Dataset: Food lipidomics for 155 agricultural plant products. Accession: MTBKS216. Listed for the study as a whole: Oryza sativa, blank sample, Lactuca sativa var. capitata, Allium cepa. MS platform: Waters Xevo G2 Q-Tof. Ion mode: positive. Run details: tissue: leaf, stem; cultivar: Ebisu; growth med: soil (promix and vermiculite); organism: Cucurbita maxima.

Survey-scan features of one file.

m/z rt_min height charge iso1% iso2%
828.638 6.72 3.3e2 - - -
1050.816 6.72 3.3e2 - - -
553.427 6.72 1.5e3 - - -
894.538 6.72 1.2e3 - - -
711.631 6.72 9.1e2 - - -
712.497 6.72 6.9e2 - - -
786.594 6.72 4.3e2 - - -
1446.971 6.72 3.6e2 - - -
595.492 6.72 3.4e2 - - -
758.563 6.73 1.1e3 - - -
898.643 6.73 9.3e2 - - -
535.406 6.73 6.8e2 - - -
710.478 6.73 5.4e2 - - -
844.609 6.73 5.3e2 - - -
553.536 6.73 4.2e2 - - -
872.692 6.73 3.7e2 - - -
565.541 6.73 5.9e2 - - -
785.545 6.73 5.2e2 - - -
582.572 6.73 4.2e2 - - -
766.667 6.73 3.6e2 - - -
907.519 6.73 3.0e2 2 86 -
1445.898 6.74 6.4e2 - - -
904.678 6.74 4.8e2 - - -
544.540 6.74 4.2e2 - - -
888.770 6.74 3.4e2 - - -
429.374 6.74 3.2e2 - - -
909.525 6.74 3.1e2 - - -
870.688 6.74 1.2e3 - - -
1063.762 6.74 8.1e2 - - -
147.934 6.74 8.1e2 - - -
582.583 6.74 5.7e2 - - -
568.425 6.74 4.5e2 - - -
1460.977 6.74 4.1e2 - - -
129.105 6.74 3.8e2 - - -
749.588 6.74 3.8e2 - - -
715.491 6.74 3.4e2 - - -
893.527 6.75 1.6e3 - - -
552.511 6.75 9.1e2 - - -
580.460 6.75 6.9e2 - - -
1060.804 6.75 4.7e2 - - -
